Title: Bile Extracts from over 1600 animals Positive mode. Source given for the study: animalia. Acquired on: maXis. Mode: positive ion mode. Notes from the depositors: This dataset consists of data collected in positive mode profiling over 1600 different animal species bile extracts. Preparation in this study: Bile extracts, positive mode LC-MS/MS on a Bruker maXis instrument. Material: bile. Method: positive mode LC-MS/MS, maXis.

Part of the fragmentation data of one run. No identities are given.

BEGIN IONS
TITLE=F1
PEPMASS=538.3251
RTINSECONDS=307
104.112 14
119.090 7
133.105 9
135.118 6
148.006 19
161.137 6
184.074 100
185.076 10
186.085 7
283.242 6
321.251 9
395.253 8
413.258 9
439.313 20
441.348 6
484.246 14
485.247 5
502.299 8
503.314 6
520.249 6
520.341 9
536.343 7
END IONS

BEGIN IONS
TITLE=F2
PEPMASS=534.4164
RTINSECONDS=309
104.107 11
109.105 8
118.090 11
126.021 8
145.106 7
147.123 7
148.004 9
184.075 100
185.074 7
199.149 8
208.062 24
213.167 10
214.174 8
255.216 8
337.241 6
363.320 6
381.317 9
382.300 6
439.319 16
462.264 8
484.258 8
518.282 6
END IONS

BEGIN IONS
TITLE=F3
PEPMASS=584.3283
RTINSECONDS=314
102.061 3
104.109 28
105.110 7
109.108 3
126.025 4
145.094 6
182.875 3
184.045 17
184.074 100
185.082 5
191.090 3
208.065 3
212.052 5
213.053 4
258.113 4
542.226 4
542.260 3
566.304 7
567.263 4
567.298 4
578.266 3
582.233 5
END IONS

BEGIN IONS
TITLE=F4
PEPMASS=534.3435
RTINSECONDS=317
145.106 14
159.120 17
163.147 17
184.073 46
199.153 20
201.165 21
213.168 20
227.184 19
229.159 17
251.181 17
363.302 35
365.320 100
366.326 13
381.312 27
383.329 88
401.308 17
401.332 18
439.320 74
457.324 40
461.276 31
463.270 20
463.297 22
END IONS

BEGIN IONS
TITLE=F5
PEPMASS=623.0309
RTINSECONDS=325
287.949 5
289.941 7
292.926 5
331.952 12
351.961 8
353.950 6
373.962 6
393.966 20
395.964 4
413.979 12
415.970 12
455.989 20
457.977 6
475.995 25
477.991 33
478.986 5
540.007 100
541.009 16
557.951 5
558.015 31
559.019 5
623.032 88
END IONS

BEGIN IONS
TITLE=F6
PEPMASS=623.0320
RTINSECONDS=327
269.940 6
287.950 5
289.939 9
291.936 8
329.959 5
331.951 12
333.946 5
351.963 10
393.972 25
413.976 16
415.972 24
416.940 5
416.964 6
455.987 24
457.979 6
475.993 22
477.988 40
540.007 100
541.017 12
558.017 30
559.016 5
623.030 89
END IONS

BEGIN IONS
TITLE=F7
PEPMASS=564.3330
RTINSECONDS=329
142.941 30
144.939 6
148.006 100
149.999 6
184.037 5
184.074 56
255.222 7
283.241 7
316.151 5
352.147 5
441.320 6
441.338 7
526.290 17
527.300 7
528.309 72
529.306 32
530.276 5
530.314 8
546.306 9
561.233 6
561.281 17
562.280 12
END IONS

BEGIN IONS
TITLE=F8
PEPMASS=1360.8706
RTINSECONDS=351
216.066 2
313.273 11
314.279 2
393.234 1
436.278 13
437.283 3
454.290 100
455.293 22
456.295 4
496.339 6
518.324 1
907.525 1
907.588 4
908.576 1
END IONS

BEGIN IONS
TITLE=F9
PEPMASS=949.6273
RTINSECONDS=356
104.110 17
184.076 39
185.080 2
313.275 2
454.296 1
459.244 2
478.332 7
479.336 2
496.153 1
496.339 100
497.342 27
498.344 5
499.354 1
518.319 4
519.314 1
END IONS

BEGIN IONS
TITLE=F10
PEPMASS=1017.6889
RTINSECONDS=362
104.110 23
184.075 51
185.079 3
258.111 2
459.245 4
478.332 6
479.335 1
496.338 93
497.341 26
498.342 3
504.349 6
505.345 2
510.357 2
518.319 12
519.322 6
520.329 2
522.354 100
523.358 25
524.360 6
536.370 1
544.341 2
1017.687 12
END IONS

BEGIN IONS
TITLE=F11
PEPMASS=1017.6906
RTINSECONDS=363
104.110 26
184.074 64
459.247 12
460.248 6
478.327 7
485.270 3
496.338 100
497.342 17
498.355 6
504.339 3
510.357 3
518.245 4
518.321 39
519.319 15
520.316 3
522.219 3
522.354 98
523.355 29
524.359 6
544.331 7
666.478 4
1017.700 9
END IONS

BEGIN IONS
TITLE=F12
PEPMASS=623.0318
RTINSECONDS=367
184.077 31
204.982 6
287.950 5
289.944 13
331.955 14
333.943 11
351.957 13
353.955 6
373.958 8
391.984 7
393.970 26
413.980 13
415.976 22
455.986 26
475.995 20
477.937 12
477.990 54
540.007 100
541.002 9
558.016 34
559.021 10
623.030 98
END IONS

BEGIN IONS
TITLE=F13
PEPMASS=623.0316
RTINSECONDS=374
184.073 32
289.935 5
291.940 5
329.957 5
331.954 10
333.949 5
351.959 12
353.950 5
373.966 6
393.968 19
395.966 8
413.974 10
415.973 12
455.987 19
457.985 9
475.990 25
477.988 39
540.005 100
541.013 11
558.019 38
559.010 5
623.030 88
END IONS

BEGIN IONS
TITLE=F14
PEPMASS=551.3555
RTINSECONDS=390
104.110 12
105.111 1
125.003 4
184.075 100
185.077 6
258.112 2
367.318 2
532.373 2
551.356 15
END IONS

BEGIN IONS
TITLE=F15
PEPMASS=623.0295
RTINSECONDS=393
184.074 27
247.930 6
269.930 7
274.934 6
290.929 7
331.955 18
333.948 6
351.962 8
353.949 6
393.962 24
413.976 17
415.956 10
415.974 10
455.978 21
457.982 6
475.995 25
477.989 29
540.006 100
541.010 12
557.941 7
558.014 33
623.034 99
END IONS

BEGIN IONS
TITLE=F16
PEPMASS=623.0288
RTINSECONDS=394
184.076 21
289.940 6
290.925 5
309.949 6
329.954 6
331.949 11
349.961 6
352.957 5
393.970 21
395.961 7
413.977 14
415.978 7
455.984 14
475.993 20
477.985 38
478.999 6
493.993 5
539.900 5
540.007 100
541.014 11
558.019 31
623.033 83
END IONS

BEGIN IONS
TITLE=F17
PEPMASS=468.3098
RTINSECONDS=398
105.075 13
107.091 6
117.075 7
119.049 13
119.088 6
123.047 19
131.089 11
133.105 10
135.121 8
136.078 100
137.082 6
140.075 5
147.047 13
147.116 10
165.058 73
166.058 8
171.121 7
182.080 23
184.074 8
185.131 7
189.165 5
203.184 7
END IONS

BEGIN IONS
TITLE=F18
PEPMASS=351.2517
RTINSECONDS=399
98.990 3
102.076 2
123.112 2
125.002 20
163.007 2
177.015 2
184.074 100
185.072 4
222.216 2
256.220 3
256.255 4
264.199 6
264.269 92
265.270 19
END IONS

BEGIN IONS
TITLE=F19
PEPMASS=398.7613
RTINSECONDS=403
104.110 4
162.979 9
163.017 20
184.079 21
206.948 5
216.983 4
240.252 6
250.119 4
264.266 6
313.206 7
319.160 4
319.202 17
331.210 10
332.235 5
337.152 8
337.201 100
338.176 13
338.208 27
339.221 5
355.209 13
360.196 5
360.223 8
END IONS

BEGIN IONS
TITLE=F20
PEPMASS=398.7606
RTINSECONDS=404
125.002 17
137.002 5
145.107 5
162.988 5
163.017 16
181.030 4
184.074 29
185.084 6
202.022 5
243.025 5
264.263 9
313.208 7
319.200 19
320.202 9
331.219 20
337.203 100
338.117 6
338.204 24
355.170 7
355.208 21
360.208 7
360.234 7
END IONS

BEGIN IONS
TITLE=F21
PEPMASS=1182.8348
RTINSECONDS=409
146.987 14
184.075 35
185.077 5
597.477 21
601.368 6
721.483 24
722.465 11
725.562 6
744.474 5
745.472 6
747.498 20
780.335 5
780.460 22
780.552 100
781.560 47
782.568 11
802.536 14
803.540 10
804.558 7
805.528 8
806.560 32
807.559 16
END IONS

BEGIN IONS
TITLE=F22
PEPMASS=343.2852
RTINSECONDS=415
107.089 6
121.082 5
125.004 10
132.048 4
157.125 4
163.020 3
163.083 5
184.075 100
185.074 4
189.049 3
199.162 3
256.267 4
257.245 3
264.267 59
265.256 9
283.258 5
327.077 5
341.184 5
END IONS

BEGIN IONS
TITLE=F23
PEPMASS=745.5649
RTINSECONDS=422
95.090 5
105.073 4
109.100 5
133.106 4
146.986 3
163.149 4
184.075 67
185.078 6
263.237 6
265.254 6
267.267 6
306.272 6
313.260 6
314.279 7
337.268 7
341.313 4
600.505 11
601.510 11
602.513 5
603.535 100
604.530 39
605.541 12
END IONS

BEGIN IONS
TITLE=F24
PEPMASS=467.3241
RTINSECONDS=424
130.071 6
132.083 3
136.080 3
140.065 8
144.055 2
144.085 6
145.091 3
146.062 22
147.068 4
159.092 22
160.101 3
170.068 6
184.075 10
188.073 100
189.077 17
190.079 2
205.098 8
206.107 3
225.044 4
226.051 2
227.042 2
331.218 3
END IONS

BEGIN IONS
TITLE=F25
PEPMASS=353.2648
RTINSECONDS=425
96.084 4
104.110 2
107.067 2
119.035 2
123.114 2
125.004 8
161.138 2
166.032 2
167.027 3
184.029 4
184.075 100
185.079 7
256.264 4
264.268 53
265.268 8
317.192 2
331.209 5
332.225 5
333.213 2
340.320 2
349.219 2
353.268 17
END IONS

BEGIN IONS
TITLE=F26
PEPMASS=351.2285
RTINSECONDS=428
97.084 3
124.998 13
180.031 2
184.048 19
184.075 100
185.071 4
199.064 2
251.096 4
264.271 43
265.246 5
265.274 16
293.712 2
END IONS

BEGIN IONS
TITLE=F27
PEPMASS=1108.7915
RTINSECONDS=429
146.983 12
184.073 2
575.496 5
576.504 2
597.373 1
597.483 21
598.486 8
599.485 2
721.329 2
721.475 32
722.481 13
723.482 4
725.553 1
780.301 2
780.551 100
781.380 1
781.556 51
782.559 14
783.565 2
806.553 2
807.549 2
END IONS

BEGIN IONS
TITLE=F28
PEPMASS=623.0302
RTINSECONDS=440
184.079 8
204.976 6
247.930 6
289.937 12
331.950 19
351.963 11
373.971 5
393.969 21
395.961 5
413.972 17
415.969 23
455.989 18
457.981 7
475.994 24
476.993 5
477.989 28
478.985 6
540.004 100
540.985 7
541.027 5
558.016 27
623.030 88
END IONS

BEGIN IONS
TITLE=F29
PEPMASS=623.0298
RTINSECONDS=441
125.992 6
168.001 5
269.945 7
287.942 8
289.929 9
331.953 11
351.965 8
352.946 5
393.967 17
413.976 14
415.963 14
455.985 21
457.973 5
475.989 19
477.917 5
477.992 43
478.976 7
540.006 100
540.988 9
558.014 32
559.018 7
623.030 76
END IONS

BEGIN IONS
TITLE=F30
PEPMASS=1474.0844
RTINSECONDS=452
184.075 64
185.078 4
703.564 2
730.541 4
738.498 2
754.477 1
754.532 1
756.413 2
756.555 25
757.554 11
758.364 4
758.568 100
759.385 2
759.569 48
760.443 3
760.577 10
761.520 1
761.565 2
762.595 1
764.523 3
780.545 2
806.580 1
END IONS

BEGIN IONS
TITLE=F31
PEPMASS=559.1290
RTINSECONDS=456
149.063 3
184.077 5
215.117 4
222.962 3
223.073 8
225.042 11
227.020 3
227.042 6
241.090 3
285.015 5
286.999 6
299.015 3
299.059 3
301.056 3
302.068 3
303.039 3
356.064 4
357.061 7
358.077 3
359.070 3
362.024 4
559.127 100
END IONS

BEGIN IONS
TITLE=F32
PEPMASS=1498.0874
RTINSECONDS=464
184.075 65
185.075 4
756.553 11
757.522 2
757.567 4
758.448 2
758.567 21
759.570 9
760.566 2
778.539 2
779.542 1
780.434 2
780.555 10
781.554 6
782.569 100
783.334 1
783.573 50
784.580 28
785.576 6
786.597 2
804.545 2
END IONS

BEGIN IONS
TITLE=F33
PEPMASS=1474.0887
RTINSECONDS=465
184.074 77
185.052 4
185.079 4
575.506 3
730.544 5
731.564 3
732.562 3
738.505 3
756.552 41
757.445 3
757.556 20
758.396 3
758.570 100
759.400 2
759.480 8
759.570 56
760.462 3
760.579 14
761.563 2
783.567 3
804.539 4
805.565 5
END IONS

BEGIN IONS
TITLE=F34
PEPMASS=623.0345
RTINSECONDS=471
247.932 7
269.931 9
289.951 10
311.942 6
331.952 17
349.971 6
351.969 11
373.977 8
393.937 12
393.973 32
413.922 6
413.975 16
415.975 10
455.985 28
475.995 26
477.987 39
478.969 7
540.007 100
540.981 8
541.016 12
558.019 36
623.031 78
END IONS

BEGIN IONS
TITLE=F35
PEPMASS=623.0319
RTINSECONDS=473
269.941 9
287.942 8
289.935 8
331.950 19
351.958 11
353.959 10
393.972 20
413.972 15
415.973 17
416.957 9
455.987 18
475.989 19
477.989 34
478.975 7
479.012 7
539.891 6
539.914 8
540.010 100
541.012 8
557.956 7
558.018 39
623.033 75
END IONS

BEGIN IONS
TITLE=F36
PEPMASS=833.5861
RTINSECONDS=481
146.986 17
147.987 2
184.075 100
185.076 7
624.507 1
627.535 1
645.479 4
646.487 10
647.496 7
648.506 3
649.521 3
650.514 2
653.444 1
770.487 5
771.493 4
772.496 3
773.523 1
777.472 1
829.523 2
829.561 3
830.563 4
831.568 2
END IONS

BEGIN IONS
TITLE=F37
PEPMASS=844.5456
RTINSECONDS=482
146.984 34
162.957 6
184.050 22
184.076 100
185.084 6
247.040 5
502.325 5
603.537 9
604.543 9
605.551 6
622.447 5
661.311 5
661.478 96
662.333 5
662.421 16
662.484 38
663.472 13
785.374 8
785.478 41
786.478 27
787.484 7
844.551 42
END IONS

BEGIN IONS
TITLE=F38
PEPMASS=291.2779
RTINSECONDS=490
95.069 2
108.073 3
109.079 30
110.090 6
122.087 3
123.085 2
124.097 2
126.081 2
136.104 2
137.113 2
165.144 2
177.136 3
251.123 2
274.256 2
276.237 3
276.258 4
291.277 100
END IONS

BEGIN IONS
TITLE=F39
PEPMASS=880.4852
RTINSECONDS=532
102.097 3
103.101 2
104.108 5
155.099 2
184.075 8
206.060 3
257.961 2
268.006 2
295.927 2
303.988 2
305.981 100
306.983 19
307.979 5
321.998 2
576.510 3
612.465 2
625.242 2
721.497 2
780.536 3
813.506 3
878.373 2
880.483 13
END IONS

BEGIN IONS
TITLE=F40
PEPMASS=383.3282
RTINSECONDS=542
95.089 16
97.072 10
109.110 10
117.074 9
119.089 13
135.108 17
135.122 15
147.117 9
149.102 17
149.139 8
161.103 33
163.109 11
171.113 9
173.100 12
175.114 40
177.160 8
189.126 9
199.148 8
247.243 42
248.248 13
365.330 9
383.326 100
END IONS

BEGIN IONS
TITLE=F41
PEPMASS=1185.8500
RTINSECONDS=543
184.046 9
184.075 32
721.487 10
722.483 9
758.573 11
759.573 7
780.553 100
781.563 31
782.562 20
783.576 21
784.603 8
804.432 6
804.573 10
805.585 7
806.562 19
807.561 10
808.584 6
830.577 12
831.582 11
832.556 13
832.600 12
833.503 7
END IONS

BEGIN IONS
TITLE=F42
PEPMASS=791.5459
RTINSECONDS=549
120.970 11
146.984 19
164.011 22
184.076 100
185.081 18
186.080 6
341.311 9
463.219 6
575.497 4
599.502 5
623.490 4
627.537 8
628.542 5
649.522 23
650.521 6
651.528 5
653.556 10
747.488 9
748.500 4
780.551 4
788.524 15
789.532 13
END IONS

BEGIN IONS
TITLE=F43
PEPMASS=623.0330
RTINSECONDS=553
206.970 9
287.947 12
289.943 9
331.960 12
351.963 11
371.981 14
393.967 40
395.966 9
413.967 13
414.942 8
455.967 8
456.006 15
457.963 11
475.978 12
477.985 54
478.963 9
539.824 8
539.928 11
540.009 95
541.012 13
557.995 10
623.033 100
END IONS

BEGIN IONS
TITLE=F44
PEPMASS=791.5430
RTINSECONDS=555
120.969 22
146.985 29
164.010 38
167.982 13
184.075 100
185.080 24
185.993 10
186.079 8
439.222 13
463.204 7
504.249 16
627.534 14
649.497 29
650.527 13
651.514 7
730.486 8
747.496 15
748.490 9
780.531 7
788.516 60
789.524 44
791.540 12
END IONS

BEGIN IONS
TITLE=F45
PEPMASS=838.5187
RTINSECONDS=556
146.988 52
169.078 6
184.075 100
185.091 11
465.239 5
575.503 20
597.484 27
598.478 21
599.470 9
599.508 7
600.463 7
721.395 15
721.460 19
722.475 11
723.464 10
723.503 10
724.459 12
780.554 54
781.553 26
782.569 27
783.578 9
834.479 8
END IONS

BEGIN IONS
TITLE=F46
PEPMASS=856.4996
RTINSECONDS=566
109.106 11
146.985 13
167.982 11
184.053 7
184.073 19
190.997 6
439.218 12
443.249 6
504.248 14
508.269 13
673.459 7
673.529 9
786.465 5
788.348 9
788.417 21
788.514 100
789.382 6
789.518 54
790.530 25
796.525 6
797.501 6
854.573 5
END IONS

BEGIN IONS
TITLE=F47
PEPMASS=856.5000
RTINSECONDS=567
124.089 4
126.092 3
146.982 11
167.987 7
184.078 6
185.980 3
226.021 3
305.974 3
504.232 5
600.500 3
673.510 8
673.650 4
674.521 3
725.510 3
767.442 4
788.390 8
788.521 100
789.474 13
789.530 33
790.538 10
797.491 10
799.518 3
END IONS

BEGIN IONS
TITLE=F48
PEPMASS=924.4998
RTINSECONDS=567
146.979 7
148.993 5
184.077 25
305.964 6
504.229 13
514.140 6
597.486 6
720.171 5
721.487 11
780.560 8
781.551 8
782.582 11
783.583 6
784.570 8
788.301 8
788.514 100
789.403 5
789.470 11
789.521 40
790.531 10
921.653 6
922.003 7
END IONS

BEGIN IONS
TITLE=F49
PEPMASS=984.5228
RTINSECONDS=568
146.982 20
575.453 8
575.509 6
577.516 7
597.432 15
597.490 22
598.444 13
599.506 11
600.513 6
721.400 10
721.476 28
722.477 10
762.504 7
780.423 7
780.550 100
781.544 30
782.479 7
782.560 29
783.561 12
788.521 17
789.501 15
847.655 10
END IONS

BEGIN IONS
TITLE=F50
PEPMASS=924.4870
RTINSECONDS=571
146.987 18
184.074 44
226.957 6
439.226 5
465.237 5
575.495 4
721.455 5
780.537 7
783.585 4
788.346 5
788.521 100
789.393 4
789.440 12
789.517 30
790.519 8
791.535 6
797.541 8
856.530 7
921.982 5
END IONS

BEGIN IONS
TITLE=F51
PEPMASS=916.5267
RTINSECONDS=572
146.986 76
164.998 9
575.508 22
576.513 9
577.528 5
597.425 16
597.488 39
598.305 4
598.488 17
599.500 10
600.491 5
721.472 49
722.421 9
722.490 31
723.501 15
780.553 100
781.556 46
782.549 49
783.559 10
788.460 6
788.522 26
789.520 16
END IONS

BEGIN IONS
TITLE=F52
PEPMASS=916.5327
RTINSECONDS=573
146.985 76
465.244 7
575.505 21
577.480 6
577.530 7
597.481 43
598.493 16
599.488 13
600.498 6
721.480 55
722.449 13
722.486 15
723.486 17
780.440 13
780.553 100
781.489 13
781.564 46
782.556 38
783.522 9
783.571 12
788.506 17
789.522 9
END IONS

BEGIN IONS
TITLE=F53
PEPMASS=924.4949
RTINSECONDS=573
125.001 5
146.986 10
158.969 4
184.074 21
305.059 5
315.057 4
359.033 4
439.240 6
623.474 4
721.490 6
758.558 6
780.539 6
781.510 5
782.568 5
788.385 9
788.524 100
789.529 37
790.519 13
807.596 5
856.549 6
856.595 6
922.052 4
END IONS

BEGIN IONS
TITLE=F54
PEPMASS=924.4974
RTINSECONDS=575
146.982 14
167.984 8
184.073 28
226.952 6
239.104 4
329.247 5
439.233 4
504.176 4
577.538 5
597.474 4
723.516 5
758.582 5
759.569 7
780.543 7
781.566 5
786.481 5
788.527 100
789.511 39
790.465 10
790.519 22
791.490 5
806.469 5
END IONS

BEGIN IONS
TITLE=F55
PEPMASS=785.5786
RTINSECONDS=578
125.005 2
146.984 22
147.990 2
184.075 100
185.077 5
185.991 2
439.220 3
467.253 2
504.237 3
576.505 2
577.513 6
578.511 3
598.490 4
599.491 7
600.501 4
722.481 3
723.490 7
724.496 4
781.556 2
782.570 6
783.571 3
785.580 2
END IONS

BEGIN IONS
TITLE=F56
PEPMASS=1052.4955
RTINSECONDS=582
146.984 14
451.935 6
597.486 30
599.518 6
721.477 26
722.482 11
723.516 7
724.492 7
747.493 6
780.551 100
781.540 29
782.554 24
783.435 6
783.571 15
788.520 10
788.577 6
789.531 13
806.564 8
850.538 6
855.487 6
END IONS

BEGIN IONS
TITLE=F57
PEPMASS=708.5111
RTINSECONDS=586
184.076 9
200.958 5
284.821 5
363.157 5
383.140 5
439.206 17
440.175 7
495.187 15
495.268 93
496.268 41
551.146 5
551.326 100
552.334 32
607.294 7
607.388 71
608.287 6
608.392 39
640.512 7
663.387 17
663.460 31
664.473 18
665.458 11
END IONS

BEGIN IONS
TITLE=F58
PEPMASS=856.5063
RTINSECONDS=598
167.979 6
185.991 6
194.126 5
198.120 5
216.928 4
226.956 4
304.022 3
439.224 9
486.242 5
504.229 5
505.263 4
508.270 4
589.527 4
745.411 3
745.467 3
788.323 5
788.521 100
789.312 3
789.449 13
789.523 48
790.528 23
791.543 5
END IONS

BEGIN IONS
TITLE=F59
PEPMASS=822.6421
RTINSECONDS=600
146.980 3
184.076 5
264.273 4
327.139 2
484.305 2
571.534 2
588.532 3
617.952 2
685.387 3
685.427 4
686.430 5
696.486 2
754.534 3
754.596 2
765.477 2
822.639 100
END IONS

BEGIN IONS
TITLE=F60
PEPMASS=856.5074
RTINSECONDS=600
146.985 3
158.964 5
185.974 3
185.994 4
329.249 4
439.214 5
461.204 3
504.248 8
508.218 3
509.259 3
673.513 3
674.526 3
675.536 4
730.472 3
788.205 3
788.374 8
788.514 100
789.421 11
789.524 60
790.515 16
791.436 3
797.526 4
END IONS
